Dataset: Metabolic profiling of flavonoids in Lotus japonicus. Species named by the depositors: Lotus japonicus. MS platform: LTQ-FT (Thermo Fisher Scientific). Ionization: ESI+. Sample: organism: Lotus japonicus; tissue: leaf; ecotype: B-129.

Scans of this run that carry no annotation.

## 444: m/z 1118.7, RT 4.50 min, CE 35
1101.2	100
1101.5	44
1100.8	16
665.3	15
1101.9	13
1083.1	11
1071.0	10
1043.7	10
1071.8	10
850.0	10
803.0	8
1083.7	7
1071.6	5
1099.8	4
674.0	4
1072.2	3

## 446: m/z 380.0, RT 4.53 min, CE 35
311.9	100
310.9	36
309.8	11
312.9	10
265.1	2

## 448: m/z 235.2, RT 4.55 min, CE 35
85.9	100
86.9	4
203.0	2
193.8	1

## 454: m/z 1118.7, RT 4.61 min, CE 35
1101.3	100
906.4	16
1071.2	16
438.2	14
664.7	13
606.9	11
1100.5	11
1100.0	8
951.4	8
668.3	6
987.9	5
1079.5	3
1024.9	3

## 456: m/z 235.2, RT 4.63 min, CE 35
85.9	100
86.9	7
86.5	1
202.8	1
204.9	1

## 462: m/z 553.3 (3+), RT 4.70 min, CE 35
690.2	100
575.2	45
690.8	42
631.8	33
676.2	33
732.7	30
701.8	29
676.7	29
533.7	28
541.9	27
575.6	24
451.2	22
621.8	21
632.2	21
456.9	20
576.3	19
467.8	18
481.2	17
457.1	17
681.7	17
529.5	16
733.5	14

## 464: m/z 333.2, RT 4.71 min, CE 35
287.0	100
288.0	14
304.7	6
312.6	3
229.0	3
304.1	2
214.8	1
291.6	1
291.8	1
321.4	1

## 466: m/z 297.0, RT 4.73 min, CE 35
255.7	100
251.0	8
281.0	4
273.4	2
273.6	2
252.2	2
272.9	2
183.0	1
252.9	1
256.8	1
250.1	1

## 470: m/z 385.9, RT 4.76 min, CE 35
344.8	100
365.1	10
362.4	4
362.0	3
373.8	2
361.7	2
271.0	2
365.7	2
338.8	2
340.8	2
254.8	1
339.0	1
256.9	1
343.8	1
367.4	1
327.1	1

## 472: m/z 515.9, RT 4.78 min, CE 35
474.7	100
468.9	47
494.8	38
401.0	38
495.0	35
469.7	32
494.4	26
470.8	22
502.9	20
494.2	18
384.8	16
503.7	16
402.1	15
468.5	15
493.8	15
488.5	14
402.9	14
493.5	14
491.8	13
498.7	13
442.8	12
470.5	12

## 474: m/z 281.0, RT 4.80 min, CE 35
239.7	100
257.5	4
240.7	3
238.9	2
180.1	1

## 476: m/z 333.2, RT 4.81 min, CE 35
287.1	100
288.0	14
304.7	8
312.5	5
229.0	3
321.3	1
304.1	1
305.4	1

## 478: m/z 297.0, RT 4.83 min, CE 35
255.7	100
251.0	5
273.3	2
273.5	2
256.8	2
272.6	1
273.1	1
281.1	1
252.1	1

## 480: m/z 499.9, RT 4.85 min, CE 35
479.0	100
458.7	83
368.8	77
384.8	71
344.7	33
470.7	27
485.9	20
386.6	19
478.2	18
402.7	18
470.9	18
388.7	18
477.9	17
472.4	17
488.3	16
453.1	16
479.7	16
369.8	15
370.8	15
454.9	14
454.7	14
452.9	14

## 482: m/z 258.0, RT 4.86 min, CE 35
239.7	100
215.8	13
216.8	10
214.8	9
198.9	3
257.7	2
212.9	2
186.9	1

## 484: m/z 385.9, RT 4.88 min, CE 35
344.8	100
365.0	11
362.3	5
254.8	4
271.2	4
271.0	4
270.8	4
338.8	3
340.9	3
373.8	3
362.0	3
256.9	3
364.4	3
361.7	2
365.6	2
373.5	2
343.8	2
214.8	2
356.8	2
343.2	1
329.0	1
272.9	1

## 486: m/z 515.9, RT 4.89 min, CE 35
474.6	100
468.9	97
401.1	84
400.8	75
494.8	55
470.7	51
384.9	46
494.5	45
458.8	42
402.1	42
495.0	40
486.8	35
469.8	35
458.5	33
494.1	31
442.8	28
402.8	25
493.7	21
504.5	21
386.7	20
488.6	19
418.3	19

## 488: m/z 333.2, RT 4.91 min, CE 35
287.0	100
288.0	14
304.6	7
312.7	6
304.8	6
229.0	3
304.1	2
321.2	2
305.5	2
305.7	1
305.9	1
312.2	1
218.8	1
321.5	1

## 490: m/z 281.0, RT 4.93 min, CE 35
239.8	100
240.8	6
257.5	4
238.9	2
257.1	2

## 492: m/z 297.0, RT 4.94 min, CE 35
255.6	100
251.0	4
273.5	3
272.7	1
252.1	1

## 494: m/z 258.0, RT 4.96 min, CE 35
239.8	100
215.9	12
216.9	8
214.8	6
198.9	3
186.9	1

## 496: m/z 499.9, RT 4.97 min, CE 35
458.7	100
384.8	95
368.8	84
478.9	69
479.1	63
386.8	59
344.8	30
369.9	28
470.7	26
470.5	25
370.6	24
478.2	23
370.8	23
487.4	21
472.8	21
455.0	20
454.7	20
385.8	20
487.7	19
402.9	18
482.7	18
387.7	18

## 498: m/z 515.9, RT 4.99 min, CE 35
400.9	100
468.8	97
474.7	62
458.8	55
384.9	46
470.7	44
495.0	41
486.7	38
501.5	33
494.7	33
469.8	31
494.3	31
442.7	31
402.0	28
384.6	28
504.3	27
494.0	26
386.9	25
440.7	22
403.1	20
488.4	19
385.1	16

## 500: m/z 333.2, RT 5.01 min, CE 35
287.0	100
288.0	13
304.6	8
312.6	7
229.1	4
321.3	2
320.9	1
305.8	1

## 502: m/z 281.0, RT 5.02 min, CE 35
239.8	100
257.5	3
240.8	2
238.9	1
258.7	1

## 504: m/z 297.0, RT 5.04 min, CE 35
255.6	100
254.9	16
251.2	4
251.0	3
273.4	3
275.2	2
284.7	2
281.0	2
272.5	1
276.3	1
272.8	1
274.7	1
256.8	1

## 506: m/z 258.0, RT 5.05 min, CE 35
239.8	100
238.2	11
215.9	10
216.9	9
214.9	5
247.0	5
237.8	3
198.9	3
238.8	2
212.9	1
236.4	1
236.0	1
240.8	1
244.7	1
246.6	1
224.9	1

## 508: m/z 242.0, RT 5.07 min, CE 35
223.8	100
224.8	10
199.9	9
200.8	7
241.7	7
221.6	1
198.9	1
201.8	1

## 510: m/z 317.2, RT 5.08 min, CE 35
271.1	100
272.0	22
288.8	7
295.6	3
295.3	2
304.0	2
289.7	2
302.5	2
289.3	2
303.7	2
274.8	1
296.1	1
296.3	1
296.6	1
304.5	1
288.2	1
275.7	1
303.5	1

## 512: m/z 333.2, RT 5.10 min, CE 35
287.0	100
288.0	16
304.7	8
311.7	5
291.8	5
318.6	5
229.0	5
260.7	3
318.4	3
311.2	3
319.6	2
318.9	2
290.8	2
319.3	2
312.7	2
320.2	2
320.6	2
317.8	1
278.8	1
313.7	1
324.5	1
312.2	1

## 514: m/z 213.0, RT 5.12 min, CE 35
166.8	100
170.8	27
171.8	17
191.3	5
191.0	5
186.8	5
200.0	4
169.8	3
84.8	3
191.8	3
192.5	2
140.9	2
192.1	2
172.9	2
193.9	2
194.9	2
184.5	2
155.0	2
195.8	1
194.7	1
190.3	1
192.9	1

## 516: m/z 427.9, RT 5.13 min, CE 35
412.8	100
412.6	74
414.5	72
413.4	69
407.1	51
413.7	49
406.8	49
407.8	47
414.1	41
427.6	31
415.3	30
415.8	29
405.7	27
418.7	25
416.1	25
408.8	25
386.8	25
408.7	25
406.0	24
419.9	24
408.1	19
420.1	17

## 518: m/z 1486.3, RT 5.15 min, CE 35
1028.3	100
1474.2	81
1473.3	74
1470.8	72
1449.0	67
1449.7	67
1427.8	42
1441.5	21

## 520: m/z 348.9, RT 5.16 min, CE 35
307.6	100
334.1	51
326.7	41
276.7	33
335.0	27
334.7	27
335.3	18
340.2	16
327.6	15
327.2	14
306.7	13
294.8	12
335.7	11
291.7	9
339.7	9
328.5	8
336.4	8
302.1	8
328.8	8
339.9	7
311.7	7
328.2	7

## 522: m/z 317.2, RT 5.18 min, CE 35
271.1	100
272.0	23
288.8	6
295.3	5
295.7	5
288.5	5
302.5	4
301.8	3
275.8	3
303.6	2
302.1	2
296.3	2
302.9	2
307.5	2
289.7	1
304.7	1
290.0	1
307.9	1
289.5	1

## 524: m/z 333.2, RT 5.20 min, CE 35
287.0	100
288.1	14
318.6	9
304.7	8
291.7	7
319.4	5
312.2	4
229.1	3
319.8	3
311.9	3
311.4	3
311.6	3
228.9	3
320.2	3
313.7	3
312.5	3
311.2	2
312.7	2
324.4	2
260.8	2
313.2	2
325.1	2

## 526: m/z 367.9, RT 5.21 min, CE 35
353.4	100
346.7	89
345.8	85
347.1	76
346.2	59
354.3	54
359.2	47
354.0	39
352.5	36
347.7	36
355.1	35
359.7	33
354.6	31
354.8	31
352.9	31
348.7	29
359.5	25
357.8	24
355.4	24
355.9	23
355.6	20
356.6	18

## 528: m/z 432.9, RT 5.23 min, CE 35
410.8	100
411.3	88
418.2	85
419.5	55
419.8	52
411.6	51
419.1	43
412.1	43
417.8	42
423.9	40
418.7	35
413.7	28
421.3	28
388.1	25
420.2	25
412.6	24
422.5	24
423.3	24
420.4	20
424.6	18
391.4	17
386.8	17

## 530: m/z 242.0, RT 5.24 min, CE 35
223.8	100
224.9	7
241.6	6
200.9	6
199.8	6
220.8	2
198.9	1

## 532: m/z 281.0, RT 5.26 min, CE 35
239.8	100
258.6	16
259.3	5
260.8	4
257.5	4
267.2	3
267.5	3
259.7	3
238.9	3
180.0	2
240.8	1
261.7	1
268.0	1
260.1	1
269.5	1
269.0	1

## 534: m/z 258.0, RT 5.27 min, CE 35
239.7	100
238.3	14
215.8	11
216.8	10
214.9	7
237.6	5
247.0	4
236.4	2
246.6	2
256.0	2
224.9	2
240.8	1
217.8	1
236.7	1
236.1	1
198.8	1
235.8	1
225.9	1
243.8	1
245.0	1

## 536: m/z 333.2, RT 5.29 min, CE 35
287.1	100
288.1	12
304.6	7
312.6	4
229.0	4
260.8	2
305.5	1
291.9	1
291.7	1
321.4	1

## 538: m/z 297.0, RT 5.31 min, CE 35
255.7	100
254.9	26
251.1	4
273.6	2
275.1	2
273.3	2
274.8	2
274.5	2
272.8	2
256.7	1
233.1	1
276.1	1
283.6	1
276.3	1

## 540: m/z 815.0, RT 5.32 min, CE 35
439.9	100
437.9	73
441.8	20
346.0	16
533.8	13
343.8	11
242.0	9
438.9	9
440.9	9
531.8	7
618.9	6
457.8	6
617.0	5
455.7	5
457.3	5
455.4	4
347.7	4
621.2	4
620.9	4
535.8	4
791.9	3
241.8	3

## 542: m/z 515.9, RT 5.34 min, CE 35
401.1	100
468.9	34
402.2	31
486.7	29
494.0	25
384.9	23
502.1	23
501.6	22
403.0	21
403.2	20
458.7	16
491.5	15
474.8	15
470.8	13
418.7	13
491.7	13
502.7	12
469.8	12
504.4	12
493.6	11
492.6	11
495.9	11

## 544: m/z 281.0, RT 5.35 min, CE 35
239.8	100
258.7	5
257.5	4
240.8	4
238.8	2
267.5	1

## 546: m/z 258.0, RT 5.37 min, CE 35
239.8	100
215.8	12
216.8	9
214.9	8
238.3	3
198.9	1
236.8	1
247.1	1

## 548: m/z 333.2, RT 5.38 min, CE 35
287.1	100
288.1	16
304.6	8
229.0	4
312.6	4
291.8	2
305.7	1
311.2	1

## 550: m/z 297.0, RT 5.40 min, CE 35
255.6	100
254.9	19
251.1	3
273.4	2
273.7	2
272.7	2
272.2	2
256.9	2
276.6	2
275.3	2
268.8	1
274.2	1
273.2	1
277.8	1
277.7	1
274.8	1
283.8	1

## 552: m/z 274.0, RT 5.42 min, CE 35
229.0	100
254.8	25
251.8	13
214.9	11
246.7	9
254.2	8
253.8	8
260.6	7
252.8	6
226.9	4
231.8	4
232.9	3
233.9	3
255.8	3
261.2	3
262.8	2
256.9	2
227.9	2
232.0	2
256.6	2
259.6	2
214.0	2

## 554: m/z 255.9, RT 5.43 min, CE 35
214.8	100
215.8	3
213.8	2
234.7	2
232.7	2
232.4	2
231.8	2

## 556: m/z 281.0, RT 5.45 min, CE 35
239.8	100
258.7	12
240.8	5
257.5	4
259.3	3
259.7	3
267.5	3
267.2	3
260.5	2
238.8	2
261.7	1
266.7	1

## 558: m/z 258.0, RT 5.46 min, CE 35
239.8	100
215.8	12
216.8	10
238.3	8
214.8	7
247.0	3
237.2	3
257.6	3
235.7	2
237.7	2
236.8	2
213.0	1
198.9	1
234.7	1
242.8	1
246.6	1

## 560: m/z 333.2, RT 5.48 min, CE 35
287.1	100
288.1	14
291.7	13
304.6	6
214.8	6
312.7	5
229.0	3
311.7	3
305.6	2
292.7	2
320.5	2
311.0	1
204.9	1
321.2	1
312.2	1
319.5	1

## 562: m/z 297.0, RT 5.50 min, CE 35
255.6	100
254.9	16
275.2	5
251.0	4
274.9	4
277.7	4
276.2	4
239.0	4
268.8	3
259.7	3
273.3	3
273.7	2
283.8	2
272.7	2
275.6	2
276.7	2
256.8	2
276.9	2
278.7	1
283.0	1
281.0	1
274.2	1

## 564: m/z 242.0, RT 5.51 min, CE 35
223.8	100
224.8	12
200.8	9
199.8	8
241.7	7
220.9	2
198.9	2
201.8	1
229.9	1
221.8	1
218.8	1

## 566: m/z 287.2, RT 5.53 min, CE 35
245.7	100
244.7	12
239.8	11
265.9	11
266.6	10
246.6	9
265.6	8
246.9	8
229.1	7
265.4	6
263.6	6
240.8	5
268.6	5
247.0	5
269.0	4
184.9	4
268.2	4
283.6	4
185.1	4
269.6	4
173.0	3
274.4	3

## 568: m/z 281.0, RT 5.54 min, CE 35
239.8	100
234.8	19
180.2	8
240.8	7
259.3	6
258.8	6
257.5	6
260.8	5
260.5	5
259.7	4
236.0	4
238.8	4
260.0	4
268.8	4
267.9	3
245.0	3
268.6	3
261.4	3
263.2	3
267.1	3
257.1	3
252.7	3

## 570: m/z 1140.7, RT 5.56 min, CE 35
1081.5	100
1082.5	62
1121.5	42
1083.5	32
1122.5	26
1123.5	12
1084.3	8
1010.3	6
1124.5	6
1010.6	5
1084.7	5
1053.4	4
1113.6	3
1111.5	3
1055.4	3
1055.9	3
1054.5	2
1094.4	2
1066.1	2
1064.2	2
1011.5	2
1111.7	2

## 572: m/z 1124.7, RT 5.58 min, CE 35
1065.5	100
1066.5	52
1105.6	24
1067.5	21
1106.6	16
1040.1	9
1068.7	8
1107.7	7
994.4	7
1068.4	6
1095.6	6
1039.7	5
1037.6	5
1107.2	5
1107.4	4
1038.8	4
1037.4	4
995.5	4
1096.7	4
898.4	4
994.7	4
1039.2	4
